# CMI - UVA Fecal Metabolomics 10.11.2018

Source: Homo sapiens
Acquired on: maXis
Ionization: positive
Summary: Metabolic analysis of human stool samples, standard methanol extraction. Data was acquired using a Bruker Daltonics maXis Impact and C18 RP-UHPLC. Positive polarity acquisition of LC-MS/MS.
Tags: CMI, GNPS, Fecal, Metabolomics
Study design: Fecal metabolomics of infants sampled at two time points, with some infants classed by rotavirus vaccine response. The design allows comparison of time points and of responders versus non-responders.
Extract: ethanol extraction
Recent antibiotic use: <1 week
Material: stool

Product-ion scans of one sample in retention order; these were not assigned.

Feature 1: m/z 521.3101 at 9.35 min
99.0442[7.1]
137.0113[6.5]
167.0538[15.6]
181.1274[6.5]
208.0286[7.7]
209.0091[12.9]
223.0633[8.3]
224.0750[6.4]
299.0639[19.7]
521.3077[100.0]

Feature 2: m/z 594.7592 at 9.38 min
81.0313[30.7]
99.0795[54.4]
108.0859[89.1]
117.0934[94.8]
137.1070[36.8]
166.1279[43.6]
175.1351[49.8]
309.3275[36.6]
310.3132[100.0]
327.3452[36.4]

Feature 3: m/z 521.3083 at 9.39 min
191.0101[4.3]
207.0318[5.2]
223.0657[11.9]
225.0397[7.9]
226.0463[4.7]
281.0526[5.1]
299.0645[15.7]
415.0313[7.4]
461.3203[3.8]
521.3094[100.0]

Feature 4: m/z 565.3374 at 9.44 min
81.0697[2.9]
117.9613[3.0]
264.2872[3.5]
281.2902[3.9]
282.2816[10.7]
297.2914[5.2]
310.3134[14.2]
327.3400[5.2]
525.3922[3.2]
565.3361[100.0]

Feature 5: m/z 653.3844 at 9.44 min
254.2833[12.5]
264.2700[16.3]
284.2971[21.2]
337.1062[38.9]
632.6381[40.4]
633.6436[23.2]
634.6445[13.2]
650.6436[19.6]
651.6608[13.5]
653.3897[100.0]

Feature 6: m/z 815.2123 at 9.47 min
149.0463[23.0]
221.0853[18.8]
225.0458[27.6]
239.0962[45.5]
285.0122[21.8]
299.0625[70.8]
300.0654[24.9]
355.0721[100.0]
356.0719[42.3]
373.0829[16.9]

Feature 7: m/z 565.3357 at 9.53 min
104.0739[3.5]
143.9946[3.5]
199.0985[3.7]
281.2950[5.3]
282.2809[16.6]
299.2967[6.3]
310.3078[12.6]
544.4868[5.8]
563.5598[4.9]
565.3372[100.0]

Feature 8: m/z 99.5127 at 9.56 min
78.9989[15.2]
79.0527[16.8]
88.0027[30.9]
89.0030[47.3]
97.0109[100.0]
98.0051[16.8]

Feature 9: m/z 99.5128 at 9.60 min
78.9999[11.9]
88.0046[48.8]
89.0015[10.2]
95.9451[7.8]
96.8718[15.0]
97.0100[100.0]
98.0063[22.9]

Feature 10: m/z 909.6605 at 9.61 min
87.0435[28.3]
99.0795[37.2]
101.0961[20.9]
108.0864[33.7]
115.0758[27.6]
117.0910[100.0]
137.1075[40.9]
166.1305[38.4]
175.1352[69.1]
233.1770[40.0]

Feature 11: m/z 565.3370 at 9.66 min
155.0302[5.7]
266.2815[5.6]
281.2985[5.5]
282.2798[18.6]
299.3226[5.0]
327.3376[5.3]
453.2145[4.2]
520.3219[4.9]
550.5637[5.4]
565.3383[100.0]

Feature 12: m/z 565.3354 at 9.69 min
281.2998[5.1]
282.2789[15.2]
299.3061[8.2]
309.3302[7.4]
310.3104[15.8]
311.3124[5.4]
316.1788[5.2]
327.3364[9.5]
563.5315[5.3]
565.3361[100.0]

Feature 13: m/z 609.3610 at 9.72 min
87.0426[6.1]
108.0868[10.0]
115.0747[6.1]
117.0916[14.1]
175.1351[6.0]
265.2547[8.2]
268.2996[6.6]
283.2646[8.6]
325.3097[18.2]
609.3610[100.0]

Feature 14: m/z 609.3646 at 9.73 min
87.0444[6.2]
117.0905[16.5]
163.1472[4.6]
247.2400[5.7]
265.2538[8.8]
268.3033[7.6]
283.2668[6.4]
325.3074[15.5]
590.6167[5.8]
609.3621[100.0]

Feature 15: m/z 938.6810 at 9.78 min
99.0811[22.2]
108.0871[35.2]
115.0764[48.8]
117.0917[100.0]
137.1065[48.8]
157.1234[22.6]
166.1289[39.1]
175.1332[62.3]
233.1743[28.0]
291.2194[20.3]

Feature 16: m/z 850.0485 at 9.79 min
108.0870[6.3]
117.0924[5.3]
186.1292[5.1]
227.9309[7.4]
265.2580[13.9]
283.2626[12.6]
675.9864[6.2]
807.9998[100.0]
809.0039[24.3]
850.0391[8.8]

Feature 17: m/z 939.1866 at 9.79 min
87.0447[33.5]
99.0795[39.0]
101.0963[26.0]
108.0861[49.1]
115.0751[50.5]
117.0918[100.0]
137.1106[30.9]
166.1276[30.6]
175.1343[63.6]
233.1772[57.3]

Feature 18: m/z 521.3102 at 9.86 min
95.0890[6.0]
167.0594[5.3]
190.9019[6.3]
225.0466[5.2]
264.2657[7.9]
265.2688[8.1]
281.0504[7.0]
299.0604[9.6]
300.0631[5.3]
521.3127[100.0]

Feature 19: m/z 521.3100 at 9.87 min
147.0625[6.0]
149.0537[5.1]
174.8721[5.0]
207.0318[7.0]
264.2722[11.0]
282.2870[7.3]
283.0333[5.0]
299.0623[17.7]
301.0450[5.5]
521.3113[100.0]

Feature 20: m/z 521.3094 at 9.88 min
99.0448[8.2]
155.0306[6.3]
223.0677[10.3]
224.0690[6.6]
225.0388[6.4]
264.2680[36.2]
299.0637[16.4]
356.0715[5.8]
359.0283[6.4]
521.3109[100.0]

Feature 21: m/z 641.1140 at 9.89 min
81.0312[100.0]
117.0933[52.3]
157.1056[38.6]
175.1369[38.9]
186.1263[54.2]
409.2697[38.6]
438.2856[46.3]
438.7852[41.6]
447.2986[62.7]
496.3305[51.7]

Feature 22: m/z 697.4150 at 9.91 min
85.1018[12.3]
171.1469[10.1]
173.1283[8.9]
195.1168[8.8]
213.1149[7.2]
281.2563[7.0]
299.1517[8.0]
315.1835[7.0]
463.2191[9.8]
697.4149[100.0]

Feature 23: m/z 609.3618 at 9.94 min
141.0943[2.9]
193.0784[3.2]
236.2379[3.1]
264.2662[5.5]
268.3012[33.0]
286.3184[3.8]
340.3628[11.6]
590.6332[7.6]
591.6169[3.8]
609.3610[100.0]

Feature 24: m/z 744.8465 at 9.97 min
87.0447[9.1]
117.0907[5.8]
157.1268[7.7]
193.7758[5.6]
197.1169[7.0]
244.1706[10.5]
741.4489[53.3]
741.5895[7.1]
742.4436[28.0]
744.8469[100.0]

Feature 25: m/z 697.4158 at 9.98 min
129.0802[5.4]
132.9850[8.1]
190.9027[20.9]
197.0766[5.7]
206.0528[6.3]
264.2753[5.8]
271.1211[7.8]
280.3017[5.4]
431.3671[7.0]
697.4125[100.0]
